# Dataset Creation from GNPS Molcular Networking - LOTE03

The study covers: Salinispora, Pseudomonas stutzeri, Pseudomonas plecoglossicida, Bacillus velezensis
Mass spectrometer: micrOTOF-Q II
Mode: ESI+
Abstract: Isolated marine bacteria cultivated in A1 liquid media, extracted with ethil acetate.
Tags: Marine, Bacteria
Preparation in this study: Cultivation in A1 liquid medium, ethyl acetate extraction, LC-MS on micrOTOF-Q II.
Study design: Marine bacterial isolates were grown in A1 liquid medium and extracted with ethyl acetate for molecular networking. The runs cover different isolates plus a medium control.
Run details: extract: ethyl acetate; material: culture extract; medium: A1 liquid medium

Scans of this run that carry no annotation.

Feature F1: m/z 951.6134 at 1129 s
data <- data.frame(masses = c(263.0982, 287.2121, 305.2263, 343.1792, 344.1868, 345.1833, 346.1664, 350.1680, 527.2436, 569.3860, 570.3795, 647.3918, 648.3942, 649.3500, 650.1582, 650.3541, 651.3867, 689.4364),
  heights = c(40, 72, 112, 869, 506, 510, 101, 39, 46, 98, 86, 227, 360, 999, 64, 395, 43, 50))

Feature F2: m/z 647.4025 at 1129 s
data <- data.frame(masses = c(97.0135, 109.0975, 285.2455, 286.2436, 287.2171, 288.2225, 303.2531, 304.2586, 305.2306, 306.2380, 327.2127, 340.2682, 342.1226, 343.1787, 344.1812, 345.1825, 346.1636, 645.4684),
  heights = c(32, 36, 630, 242, 135, 33, 999, 498, 285, 47, 35, 38, 32, 532, 150, 59, 37, 32))

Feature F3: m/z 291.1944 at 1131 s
data <- data.frame(masses = c(91.0480, 93.0667, 95.0827, 104.0886, 107.0832, 109.0847, 119.0816, 133.0993, 256.1523, 263.0812, 265.0901, 272.2160, 273.1782, 274.1785, 277.1370, 277.2199, 289.1184, 291.1963),
  heights = c(132, 98, 68, 53, 89, 124, 48, 65, 55, 54, 58, 54, 95, 75, 45, 74, 54, 999))

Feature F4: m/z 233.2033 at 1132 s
data <- data.frame(masses = c(91.0466, 92.0513, 93.0642, 95.0762, 100.0708, 103.0495, 105.0653, 106.0684, 107.0902, 109.0956, 115.0626, 116.1045, 117.0674, 119.0848, 129.0672, 130.0849, 131.1210, 133.0966),
  heights = c(886, 149, 182, 628, 221, 131, 999, 154, 151, 229, 287, 537, 289, 330, 217, 141, 203, 334))

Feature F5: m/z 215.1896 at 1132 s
data <- data.frame(masses = c(100.0755, 101.0768, 102.0899, 103.0366, 105.0660, 107.0774, 109.0943, 110.0927, 116.0521, 116.1083, 117.0848, 117.9608, 119.9688, 121.0658, 129.0247, 197.1531),
  heights = c(442, 480, 404, 465, 999, 381, 511, 183, 122, 328, 328, 84, 61, 282, 107, 107))

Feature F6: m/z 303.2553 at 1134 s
data <- data.frame(masses = c(91.0484, 287.2138),
  heights = c(112, 999))

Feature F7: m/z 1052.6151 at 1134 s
data <- data.frame(masses = c(285.2428, 286.2440, 408.2518, 426.2614, 427.2644, 428.2658),
  heights = c(252, 50, 62, 999, 231, 39))

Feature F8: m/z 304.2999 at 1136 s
data <- data.frame(masses = c(91.0483, 92.0508, 287.2122, 288.2199, 304.2995),
  heights = c(109, 17, 358, 52, 999))

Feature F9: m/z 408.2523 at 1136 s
data <- data.frame(masses = c(105.0688, 106.0931, 107.0796, 108.0413, 275.0728, 292.1308, 313.2020, 315.2498, 320.2331, 330.2178, 332.1966, 354.2296, 355.2482, 364.1985, 371.2997, 373.2100, 379.8535, 391.1766),
  heights = c(430, 379, 999, 517, 585, 620, 474, 396, 422, 482, 697, 534, 809, 396, 534, 560, 430, 603))

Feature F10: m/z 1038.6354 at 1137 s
data <- data.frame(masses = c(300.1764, 341.2157, 354.2295, 371.2245, 372.2130, 381.2365, 399.2498, 426.2549, 428.2311, 452.2807, 470.2898, 512.3542, 539.3409, 541.3259, 569.3660, 640.3808, 649.3438, 1038.6311),
  heights = c(65, 42, 39, 125, 52, 73, 65, 74, 50, 68, 106, 40, 39, 77, 46, 52, 48, 999))

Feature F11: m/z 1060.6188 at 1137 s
data <- data.frame(masses = c(285.2415, 286.2464, 303.2502, 305.1476, 356.3043, 426.2646, 427.2584, 437.2260, 617.2051, 637.1621, 637.3462, 638.3554, 639.2723, 644.3812, 649.3308, 1016.6252, 1041.6683, 1060.6194),
  heights = c(58, 17, 78, 18, 18, 72, 31, 21, 20, 20, 28, 17, 20, 20, 62, 17, 19, 999))

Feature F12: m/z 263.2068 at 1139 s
data <- data.frame(masses = c(91.0481, 92.0550, 93.0619, 95.0801, 96.0848, 105.0669, 106.0651, 107.0815, 108.0934, 109.0962, 115.0537, 119.0815, 121.0972, 122.1033, 131.0850, 135.1141, 149.1375, 207.1342),
  heights = c(353, 71, 133, 506, 48, 999, 119, 697, 70, 419, 57, 203, 248, 47, 64, 160, 82, 46))

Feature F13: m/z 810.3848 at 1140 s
data <- data.frame(masses = c(285.2363, 327.1383, 345.1557, 346.1519, 363.1646, 370.3033, 426.2623, 431.1953, 432.2003, 433.1995, 517.4138, 518.2498, 603.2595, 604.2703, 707.2992, 793.3416, 794.3695, 810.3864),
  heights = c(509, 524, 888, 394, 406, 368, 719, 999, 475, 463, 333, 700, 341, 387, 436, 432, 344, 884))

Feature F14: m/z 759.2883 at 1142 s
data <- data.frame(masses = c(268.2539, 285.2225, 289.1079, 306.2312, 353.1891, 371.1710, 373.1652, 405.1857, 426.2562, 429.2714, 483.1552, 501.1636, 588.2476, 626.1536, 743.2011, 755.6520, 757.3867, 759.2840),
  heights = c(6, 20, 7, 6, 7, 6, 9, 9, 23, 13, 8, 7, 7, 7, 7, 6, 9, 999))

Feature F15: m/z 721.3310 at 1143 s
data <- data.frame(masses = c(327.1286, 332.2410, 341.1602, 345.1549, 346.1523, 359.1683, 360.1705, 363.1668, 364.1764, 377.1763, 412.2768, 426.2592, 431.1913, 445.2057, 449.2120, 463.2310, 531.2395, 578.5070),
  heights = c(349, 220, 487, 999, 190, 791, 378, 469, 304, 430, 236, 242, 704, 770, 313, 193, 344, 254))

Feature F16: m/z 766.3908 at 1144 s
data <- data.frame(masses = c(285.2361, 296.0738, 345.1472, 346.1314, 359.1844, 363.1649, 427.2175, 431.1855, 445.2032, 463.2025, 531.2557, 532.2365, 617.2609, 635.2546, 703.2961, 721.3348, 764.3549, 766.3805),
  heights = c(28, 23, 41, 25, 44, 31, 26, 24, 80, 28, 22, 23, 32, 28, 31, 30, 42, 999))

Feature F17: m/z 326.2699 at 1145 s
data <- data.frame(masses = c(96.0783, 266.2446, 267.2391, 268.2470, 284.2559, 291.2025, 293.1729, 308.2534, 326.2657),
  heights = c(39, 999, 328, 60, 98, 71, 41, 47, 185))

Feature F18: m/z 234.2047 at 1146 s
data <- data.frame(masses = c(95.0788, 96.0836, 103.0512, 104.0542, 105.0682, 106.0711, 122.0924, 123.1033),
  heights = c(156, 45, 410, 34, 999, 101, 76, 48))

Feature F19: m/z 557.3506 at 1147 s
data <- data.frame(masses = c(105.0663, 269.1595, 305.2273, 338.0631, 345.2097, 357.1833, 364.1927, 392.1378, 412.1295, 422.1729, 425.2351, 441.0585, 478.3155, 525.1826, 538.2950, 539.2497, 542.3622, 555.3917),
  heights = c(999, 679, 402, 415, 383, 352, 402, 591, 578, 396, 408, 377, 358, 502, 597, 421, 358, 371))

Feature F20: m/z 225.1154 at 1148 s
data <- data.frame(masses = c(99.0743, 102.0410, 107.0827, 114.0417, 115.0525, 116.0595, 117.0610, 122.0680, 139.0342, 140.0398, 140.1069, 142.0774, 143.1128, 167.0983, 169.0719, 170.0529, 205.0686, 206.0758),
  heights = c(40, 52, 61, 42, 999, 82, 87, 56, 67, 71, 43, 101, 43, 47, 130, 48, 114, 114))

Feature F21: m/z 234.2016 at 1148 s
data <- data.frame(masses = c(95.0805, 103.0502, 104.0522, 105.0673, 106.0719, 122.0937),
  heights = c(135, 238, 31, 999, 79, 106))

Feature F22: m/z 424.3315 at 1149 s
data <- data.frame(masses = c(105.0668, 106.0710, 115.0691, 285.2416, 291.2143, 335.2778, 337.2550, 353.2729, 371.3259, 372.3072, 373.2796, 389.1430, 389.2835, 391.2702, 406.1836, 407.2853, 409.2797, 422.2535),
  heights = c(88, 100, 178, 999, 99, 97, 85, 244, 92, 77, 196, 79, 80, 268, 105, 183, 123, 197))

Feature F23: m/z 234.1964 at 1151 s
data <- data.frame(masses = c(95.0800, 103.0522, 105.0674, 106.0707, 122.0932),
  heights = c(149, 215, 999, 92, 128))

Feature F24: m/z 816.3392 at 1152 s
data <- data.frame(masses = c(281.1004, 282.1027, 283.1086, 299.1093, 300.1168, 367.1347, 368.1359, 369.1408, 386.1505, 453.1754, 454.1759, 455.1744, 471.1975, 472.1910, 539.2052, 540.2202, 541.2161, 816.3318),
  heights = c(260, 144, 46, 46, 40, 234, 164, 86, 51, 92, 123, 64, 28, 31, 32, 72, 28, 999))

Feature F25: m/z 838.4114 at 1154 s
data <- data.frame(masses = c(345.1562, 346.1478, 365.0951, 431.1786, 440.2797, 441.2910, 449.2108, 450.1909, 462.2656, 517.2318, 518.2209, 535.2781, 562.2952, 603.2455, 604.2518, 707.2889, 794.3227, 838.4065),
  heights = c(62, 88, 33, 61, 78, 35, 62, 33, 48, 84, 85, 31, 31, 49, 54, 36, 48, 999))

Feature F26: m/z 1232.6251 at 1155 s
data <- data.frame(masses = c(285.2431, 286.2430, 422.2662, 440.2770, 441.2781, 442.2825, 1232.6245),
  heights = c(221, 48, 70, 999, 223, 45, 68))

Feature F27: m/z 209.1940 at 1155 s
data <- data.frame(masses = c(95.0795, 97.0739, 98.0460, 105.0695, 106.0644, 107.1151, 109.0896, 113.0420, 115.0513, 116.0507, 118.0721, 121.0924, 123.9714, 130.0683, 138.1309, 140.0450, 140.1000, 168.1352),
  heights = c(88, 100, 84, 332, 179, 93, 179, 109, 999, 123, 93, 107, 79, 86, 91, 102, 95, 88))

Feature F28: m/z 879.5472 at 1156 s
data <- data.frame(masses = c(133.1006, 285.2381, 286.0910, 286.2452, 345.1570, 356.1725, 372.0674, 423.2910, 437.9693, 440.2762, 441.2834, 442.2808, 475.1279, 499.3672, 538.4504, 705.3179, 707.6307, 842.3433),
  heights = c(69, 392, 90, 324, 77, 62, 101, 80, 78, 978, 999, 340, 69, 67, 101, 72, 105, 70))

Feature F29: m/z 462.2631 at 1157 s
data <- data.frame(masses = c(120.0448, 280.2337, 285.2375, 309.1965, 318.2111, 319.2013, 349.2075, 369.1687, 387.1851, 388.2146, 393.3112, 403.1659, 405.2002, 406.2025, 443.1535, 444.3445, 447.2614, 460.3130),
  heights = c(39, 33, 52, 37, 91, 33, 38, 35, 218, 46, 80, 34, 999, 217, 43, 43, 36, 79))

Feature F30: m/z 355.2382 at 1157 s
data <- data.frame(masses = c(95.0782, 105.0739, 107.0781, 120.0362, 276.2647, 280.1743, 296.1801, 318.2898, 319.2680, 320.2142, 322.3019, 338.0756, 338.2083, 338.3394, 339.2159, 340.2411, 353.2142, 355.2374),
  heights = c(100, 116, 82, 83, 213, 72, 64, 96, 88, 200, 66, 63, 999, 66, 311, 63, 72, 436))

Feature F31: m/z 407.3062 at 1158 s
data <- data.frame(masses = c(105.0580, 111.0632, 113.0607, 134.0454, 158.0566, 250.1051, 257.0646, 267.1965, 345.1736, 353.2729, 354.2401, 355.2830, 356.2872, 370.2913, 371.3918, 373.2466, 405.1388, 407.3075),
  heights = c(815, 421, 482, 552, 482, 412, 447, 482, 430, 570, 473, 999, 666, 666, 500, 517, 543, 622))

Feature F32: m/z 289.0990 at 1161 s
data <- data.frame(masses = c(105.0834, 109.0965, 110.0589, 115.0451, 116.0511, 117.0607, 118.0902, 128.0460, 145.0770, 256.1454, 260.0934, 261.1089, 262.1075, 263.0908, 271.1942, 273.2225, 275.1641, 289.0952),
  heights = c(40, 55, 43, 212, 53, 75, 55, 40, 51, 40, 67, 152, 89, 59, 48, 62, 44, 999))

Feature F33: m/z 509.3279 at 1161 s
data <- data.frame(masses = c(95.0828, 105.0658, 137.0279, 299.1465, 313.2007, 321.2605, 331.1406, 337.2437, 355.2565, 370.2820, 371.2968, 374.1130, 419.1411, 456.3419, 491.3231, 492.3352, 507.3211, 507.5493),
  heights = c(489, 746, 505, 381, 340, 489, 340, 381, 670, 381, 607, 541, 386, 690, 999, 391, 567, 350))

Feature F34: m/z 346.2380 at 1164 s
data <- data.frame(masses = c(105.0689, 110.0825, 277.2154, 280.0839, 285.2536, 288.2128, 292.1823, 300.1302, 309.2138, 312.2623, 314.1713, 317.1497, 327.2457, 328.1824, 329.0793, 329.1901, 344.2033, 346.2335),
  heights = c(410, 390, 345, 215, 265, 270, 220, 215, 370, 295, 225, 215, 604, 230, 315, 295, 375, 999))

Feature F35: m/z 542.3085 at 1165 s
data <- data.frame(masses = c(285.2548, 287.2478, 353.2459, 354.2753, 367.2917, 372.2816, 388.2848, 390.2838, 405.2008, 488.2657, 489.2741, 506.2896, 507.2939, 508.3119, 522.3114, 523.3030, 524.1774, 540.3842),
  heights = c(477, 137, 394, 442, 177, 210, 193, 140, 161, 212, 179, 999, 282, 180, 175, 154, 214, 279))

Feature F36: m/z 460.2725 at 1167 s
data <- data.frame(masses = c(91.0555, 104.0575, 107.0790, 119.0863, 121.0507, 125.0895, 281.1437, 318.2126, 322.1083, 365.2691, 383.2750, 402.2516, 415.2111, 416.2121, 424.3266, 426.2358, 443.2893, 460.2731),
  heights = c(109, 72, 636, 999, 71, 67, 319, 142, 77, 83, 150, 73, 678, 152, 98, 72, 83, 255))

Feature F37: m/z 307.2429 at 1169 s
data <- data.frame(masses = c(287.2147, 289.2290, 290.2318, 291.2266, 307.2400),
  heights = c(43, 763, 145, 34, 999))

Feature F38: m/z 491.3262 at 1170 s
data <- data.frame(masses = c(104.9880, 105.0649, 109.1015, 119.0866, 121.0661, 275.0714, 277.1014, 295.0955, 307.2389, 308.2381, 312.1064, 321.2581, 339.2671, 396.2851, 397.2880, 413.3235, 459.2770, 473.2622),
  heights = c(110, 946, 187, 128, 185, 116, 151, 119, 999, 133, 167, 261, 322, 704, 396, 338, 130, 126))

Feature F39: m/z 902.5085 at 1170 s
data <- data.frame(masses = c(108.0688, 256.1229, 309.1129, 311.1462, 398.3167, 399.3219, 416.3287, 417.3339, 419.2447, 425.2104, 490.2870, 514.1840, 515.2032, 517.2096, 563.3655, 571.1803, 578.5073, 653.3203),
  heights = c(454, 699, 818, 472, 908, 844, 999, 772, 509, 390, 400, 509, 554, 390, 436, 518, 418, 400))

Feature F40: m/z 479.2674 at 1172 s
data <- data.frame(masses = c(103.0567, 120.0781, 121.0777, 267.1448, 285.2472, 295.1445, 296.1457, 307.2314, 332.1948, 333.1997, 344.0859, 380.2074, 394.2056, 442.3439, 451.2729, 462.3513, 463.2917, 477.3288),
  heights = c(187, 643, 240, 290, 117, 999, 197, 291, 315, 100, 104, 293, 98, 124, 129, 251, 111, 177))

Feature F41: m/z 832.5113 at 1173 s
data <- data.frame(masses = c(105.0705, 121.0634, 122.0705, 307.2336, 314.1785, 320.9844, 355.2433, 356.2500, 360.1142, 401.1996, 423.3188, 445.2292, 500.3146, 501.2327, 527.1809, 815.4924, 816.4959, 832.5102),
  heights = c(159, 285, 114, 132, 102, 87, 81, 80, 70, 77, 70, 80, 75, 114, 75, 123, 270, 999))

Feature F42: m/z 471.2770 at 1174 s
data <- data.frame(masses = c(105.0645, 120.0383, 267.1163, 278.2828, 289.0418, 290.0604, 320.2887, 335.2019, 350.1003, 352.2238, 427.2462, 434.2355, 454.2425, 455.2547, 468.3906, 469.1501, 469.3450, 471.2708),
  heights = c(118, 93, 67, 59, 108, 51, 109, 67, 49, 129, 52, 56, 482, 77, 52, 782, 112, 999))

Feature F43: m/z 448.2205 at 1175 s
data <- data.frame(masses = c(105.0613, 109.0947, 155.0701, 259.1140, 327.1407, 328.1398, 345.1565, 346.1590, 354.2604, 372.2917, 389.1866, 413.1731, 413.2807, 429.2579, 431.1887, 432.1952, 446.2764, 448.2180),
  heights = c(55, 51, 484, 189, 357, 58, 999, 156, 67, 109, 59, 67, 50, 77, 753, 171, 110, 163))

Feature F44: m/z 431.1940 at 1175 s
data <- data.frame(masses = c(105.0682, 107.0818, 117.0761, 119.0826, 275.1724, 289.1599, 292.2706, 297.2307, 305.0997, 334.1863, 373.2895, 377.3317, 413.2960, 414.2258, 414.3559, 415.1975, 416.3092, 429.2153),
  heights = c(489, 999, 285, 757, 280, 591, 323, 298, 268, 247, 264, 255, 357, 383, 285, 468, 319, 374))

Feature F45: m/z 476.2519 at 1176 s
data <- data.frame(masses = c(105.0571, 110.0555, 267.1392, 278.2801, 295.1577, 332.1789, 341.1742, 345.1714, 358.1248, 380.2038, 414.2731, 421.1854, 431.2841, 439.2756, 457.3686, 459.2134, 474.1927, 474.3110),
  heights = c(548, 400, 638, 426, 999, 464, 451, 612, 380, 651, 380, 374, 587, 760, 451, 516, 593, 483))

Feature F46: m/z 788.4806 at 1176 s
data <- data.frame(masses = c(105.0675, 106.0638, 343.2897, 353.2121, 361.2607, 386.2174, 397.2486, 407.1213, 445.2615, 482.1630, 483.2191, 578.3597, 603.5504, 608.1481, 609.3643, 771.4316, 772.4526, 788.4782),
  heights = c(245, 78, 57, 48, 52, 61, 82, 52, 63, 63, 52, 56, 108, 90, 63, 206, 220, 999))

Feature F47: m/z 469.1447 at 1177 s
data <- data.frame(masses = c(100.0693, 105.0660, 158.0557, 274.1605, 295.1887, 303.1949, 321.1191, 335.2144, 346.1527, 348.1076, 352.2439, 392.1871, 431.1577, 449.1586, 454.2509, 467.1891, 467.3675, 469.1486),
  heights = c(49, 85, 49, 106, 49, 59, 58, 62, 49, 55, 54, 74, 93, 54, 87, 67, 68, 999))

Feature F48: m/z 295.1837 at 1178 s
data <- data.frame(masses = c(91.0460, 92.0504, 93.0645, 105.0650, 107.0847, 108.0850, 116.0585, 120.0392, 130.0627, 135.1195, 159.1195, 160.0675, 173.0641, 260.1426, 261.1440, 275.1877, 278.1521, 293.1584),
  heights = c(464, 163, 414, 708, 841, 106, 115, 160, 112, 594, 117, 117, 163, 155, 115, 115, 999, 145))

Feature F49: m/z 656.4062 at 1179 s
data <- data.frame(masses = c(105.0669, 106.0688, 121.0602, 269.1457, 295.1854, 296.1729, 299.2584, 300.2590, 309.1970, 313.1854, 317.2705, 318.2745, 343.2841, 401.2332, 535.3046, 639.3743, 640.3895, 656.3965),
  heights = c(259, 45, 70, 79, 125, 72, 563, 100, 58, 72, 999, 93, 62, 50, 67, 408, 153, 502))

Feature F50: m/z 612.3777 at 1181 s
data <- data.frame(masses = c(105.0658, 269.1539, 295.1717, 297.1527, 303.1193, 307.2226, 310.2331, 325.2090, 329.1921, 478.3249, 491.2833, 561.3703, 579.3993, 592.4590, 595.3441, 596.3378, 610.3790, 612.3704),
  heights = c(399, 274, 120, 122, 174, 135, 202, 140, 125, 131, 503, 123, 229, 151, 999, 594, 242, 767))

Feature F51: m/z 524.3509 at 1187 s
data <- data.frame(masses = c(105.0672, 285.2422, 297.2181, 321.2521, 339.2720, 355.2671, 425.3418, 443.3517, 444.3572, 461.3584, 462.3586, 488.3188, 489.3227, 490.3136, 491.3043, 506.3151, 508.3026, 522.2944),
  heights = c(59, 111, 69, 139, 280, 41, 68, 150, 61, 197, 45, 999, 359, 96, 59, 96, 125, 50))

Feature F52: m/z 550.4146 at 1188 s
data <- data.frame(masses = c(93.0621, 105.0633, 146.0932, 293.2199, 319.2155, 327.1473, 335.1502, 337.2541, 354.2817, 355.2769, 372.3013, 373.2785, 405.1929, 504.3203, 532.3181, 547.3590, 548.3464, 548.4180),
  heights = c(80, 110, 66, 69, 64, 75, 74, 281, 999, 290, 156, 63, 133, 63, 108, 113, 93, 75))

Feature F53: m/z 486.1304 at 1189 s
data <- data.frame(masses = c(107.0660, 144.0657, 265.0517, 305.0975, 309.1277, 311.0665, 314.1895, 318.1584, 321.0956, 323.1049, 335.3057, 349.1001, 381.1092, 399.0846, 406.2615, 467.2646, 471.3399, 472.3446),
  heights = c(133, 115, 139, 121, 128, 123, 104, 144, 438, 116, 226, 118, 123, 358, 125, 188, 999, 181))

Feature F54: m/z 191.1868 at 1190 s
data <- data.frame(masses = c(91.0458, 92.0504, 93.0521, 94.0570, 102.8621, 103.0528, 104.0542, 105.0757, 106.0743, 107.0956, 115.0773, 117.0641, 119.0403, 129.0600, 130.0916, 133.1113, 135.0991),
  heights = c(999, 157, 36, 95, 53, 107, 87, 118, 202, 230, 107, 112, 101, 140, 121, 107, 146))

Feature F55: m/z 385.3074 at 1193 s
data <- data.frame(masses = c(94.0599, 95.0813, 107.0926, 112.0737, 113.0756, 116.1054, 130.0828, 172.0922, 323.2392, 325.2902, 326.2751, 343.2982, 344.2935, 367.2945, 368.2868, 369.3110, 370.2928, 385.3097),
  heights = c(87, 67, 39, 999, 72, 38, 49, 38, 51, 42, 154, 65, 38, 432, 107, 141, 51, 747))

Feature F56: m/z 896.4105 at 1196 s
data <- data.frame(masses = c(281.0923, 283.1266, 346.2560, 361.0971, 406.1750, 407.2883, 408.2981, 431.2024, 449.2130, 450.2045, 453.1581, 465.2542, 507.1990, 507.3360, 513.2237, 518.2375, 625.1204, 796.3600),
  heights = c(462, 447, 348, 333, 340, 999, 515, 348, 477, 424, 575, 348, 590, 363, 530, 371, 522, 333))

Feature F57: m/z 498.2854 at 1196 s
data <- data.frame(masses = c(98.0594, 110.0547, 116.0660, 117.0595, 120.0409, 285.2400, 286.2440, 288.0888, 316.0797, 317.0652, 326.2537, 327.1806, 345.1887, 352.3121, 361.1154, 480.1855, 496.2790, 498.2903),
  heights = c(90, 98, 955, 92, 98, 999, 209, 117, 117, 91, 86, 129, 89, 113, 100, 93, 136, 174))

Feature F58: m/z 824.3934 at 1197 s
data <- data.frame(masses = c(333.2598, 341.1671, 345.1421, 359.1905, 407.2773, 422.2221, 431.1915, 432.1987, 445.2010, 446.1927, 450.2027, 517.2363, 531.2280, 534.1523, 603.2557, 659.4108, 722.3295, 807.4577),
  heights = c(281, 414, 718, 364, 999, 304, 629, 348, 491, 348, 298, 591, 939, 326, 392, 287, 337, 304))

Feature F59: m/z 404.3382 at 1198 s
data <- data.frame(masses = c(105.0624, 107.0823, 275.2474, 283.2084, 308.1720, 315.1818, 344.1904, 348.2075, 356.2867, 368.2309, 369.1095, 369.2941, 372.1965, 386.2353, 387.3282, 389.1544, 402.3271, 404.3340),
  heights = c(93, 67, 55, 80, 70, 72, 74, 125, 62, 219, 69, 64, 65, 153, 57, 94, 85, 999))

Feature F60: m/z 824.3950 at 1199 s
data <- data.frame(masses = c(327.1437, 341.1580, 345.1509, 359.1690, 360.1698, 431.1901, 432.1935, 445.2036, 446.2027, 464.2206, 517.2252, 518.2269, 531.2435, 532.2460, 618.2728, 722.3337, 808.3673, 824.3897),
  heights = c(415, 306, 731, 436, 331, 999, 435, 612, 362, 322, 729, 304, 325, 325, 314, 413, 483, 806))

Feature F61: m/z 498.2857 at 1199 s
data <- data.frame(masses = c(116.0679, 117.0725, 285.2414, 286.2407, 288.0793, 365.2024, 480.2579, 498.2905),
  heights = c(527, 32, 999, 231, 70, 39, 60, 145))

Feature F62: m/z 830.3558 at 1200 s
data <- data.frame(masses = c(281.1064, 282.0946, 283.1056, 295.1262, 296.1238, 297.1143, 299.1149, 367.1357, 368.1425, 369.1513, 381.1436, 382.1538, 386.1387, 454.1871, 467.1962, 468.1827, 557.2051, 830.3498),
  heights = c(165, 79, 56, 85, 64, 65, 84, 190, 103, 48, 103, 113, 103, 55, 86, 55, 46, 999))

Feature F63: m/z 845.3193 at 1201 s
data <- data.frame(masses = c(262.0833, 356.0789, 410.1551, 412.2884, 454.3036, 484.1504, 487.1027, 503.1690, 518.2079, 525.1959, 562.2600, 571.2302, 656.2222, 663.0146, 723.8780, 828.3976, 842.5632, 845.3106),
  heights = c(55, 39, 40, 57, 70, 48, 41, 36, 45, 35, 42, 42, 53, 52, 40, 35, 55, 999))

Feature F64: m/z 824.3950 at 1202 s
data <- data.frame(masses = c(345.1545, 346.1557, 359.1670, 363.1673, 377.1835, 431.1893, 432.1891, 445.2080, 446.2117, 463.2176, 517.2248, 531.2446, 532.2444, 617.2796, 618.2829, 722.3340, 808.3659, 824.3931),
  heights = c(999, 427, 859, 389, 392, 843, 532, 955, 499, 492, 679, 643, 477, 389, 454, 374, 498, 990))

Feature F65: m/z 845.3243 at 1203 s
data <- data.frame(masses = c(107.0754, 271.0724, 283.1083, 299.2438, 337.2332, 363.1039, 394.2420, 410.2860, 412.2895, 415.0941, 457.2812, 469.3419, 503.3148, 542.1175, 574.1757, 655.2067, 720.3317, 845.3193),
  heights = c(53, 44, 47, 50, 131, 47, 51, 52, 47, 47, 47, 45, 54, 47, 55, 71, 47, 999))

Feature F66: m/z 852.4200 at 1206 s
data <- data.frame(masses = c(266.1015, 309.1886, 329.1254, 363.1731, 365.1463, 421.2488, 445.3094, 462.2738, 470.5542, 475.2714, 476.1641, 487.3253, 499.2999, 509.3010, 535.2226, 539.2902, 550.2502, 657.3254),
  heights = c(899, 899, 899, 819, 919, 819, 859, 819, 879, 999, 939, 899, 839, 819, 919, 959, 839, 879))

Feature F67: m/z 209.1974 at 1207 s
data <- data.frame(masses = c(91.0491, 95.0761, 98.0477, 104.0644, 105.0706, 107.0823, 111.0718, 115.0539, 121.0879, 125.0967, 134.0011, 139.0468, 139.1029, 140.0495, 142.0690, 177.8127, 185.0801, 207.0932),
  heights = c(288, 221, 216, 99, 204, 214, 77, 999, 144, 82, 214, 80, 99, 216, 102, 72, 75, 82))

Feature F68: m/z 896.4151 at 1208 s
data <- data.frame(masses = c(327.1437, 328.1401, 345.1504, 346.1571, 367.1346, 431.1929, 432.1883, 433.1956, 449.1950, 453.1756, 517.2278, 518.2278, 519.2297, 536.2377, 604.2681, 605.2719, 690.3140, 881.3890),
  heights = c(492, 441, 980, 737, 458, 804, 999, 436, 487, 419, 655, 880, 557, 621, 781, 410, 386, 539))

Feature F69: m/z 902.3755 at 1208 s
data <- data.frame(masses = c(281.0916, 282.0995, 283.1070, 284.1056, 367.1324, 368.1418, 369.1364, 370.1541, 453.1779, 454.1836, 455.1782, 472.1681, 540.2432, 541.2097, 542.2016, 560.2288, 627.2395, 628.2742),
  heights = c(999, 599, 522, 217, 768, 711, 350, 236, 458, 434, 443, 265, 222, 341, 296, 258, 539, 324))

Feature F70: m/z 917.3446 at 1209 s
data <- data.frame(masses = c(299.2417, 440.2654, 441.2928, 471.1508, 479.1994, 555.1859, 557.1692, 558.1646, 575.2169, 643.2166, 660.2442, 662.2390, 728.2308, 747.3373, 755.8151, 815.3193, 833.3683, 917.3419),
  heights = c(500, 657, 500, 894, 675, 631, 824, 447, 999, 789, 648, 473, 631, 605, 464, 447, 561, 552))

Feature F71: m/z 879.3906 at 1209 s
data <- data.frame(masses = c(299.2613, 328.1381, 345.1532, 346.1604, 363.1697, 414.1725, 431.1961, 432.1942, 433.1978, 440.2878, 441.2737, 449.2072, 450.2091, 517.2226, 518.2289, 519.2313, 604.2648, 605.2614),
  heights = c(240, 407, 999, 729, 238, 247, 894, 583, 494, 330, 393, 320, 262, 397, 602, 320, 287, 321))

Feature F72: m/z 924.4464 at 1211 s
data <- data.frame(masses = c(96.0316, 277.1629, 323.1146, 326.0268, 328.1350, 345.1396, 346.1490, 383.0783, 440.2570, 441.3192, 449.1771, 490.1928, 496.2956, 500.2044, 518.2350, 565.5704, 604.3158, 782.7681),
  heights = c(416, 583, 437, 416, 458, 666, 468, 520, 999, 749, 437, 416, 437, 500, 500, 416, 406, 510))

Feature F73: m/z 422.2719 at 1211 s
data <- data.frame(masses = c(95.0713, 98.0692, 107.0833, 109.0925, 125.1099, 126.0348, 285.1293, 294.9704, 304.2033, 325.1286, 337.2280, 367.2333, 389.3002, 405.2277, 406.2659, 420.1996, 420.3300, 422.2715),
  heights = c(223, 223, 512, 365, 279, 259, 330, 243, 289, 243, 355, 238, 223, 360, 401, 259, 289, 999))

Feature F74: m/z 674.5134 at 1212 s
data <- data.frame(masses = c(117.0882, 285.2281, 291.2154, 292.2171, 349.2557, 350.2567, 367.2679, 401.1243, 407.2994, 425.3131, 426.3041, 462.2758, 465.3368, 483.3693, 656.2562, 657.4706, 658.4859, 659.4567),
  heights = c(215, 132, 726, 167, 799, 137, 204, 158, 461, 139, 118, 213, 241, 199, 128, 999, 640, 132))
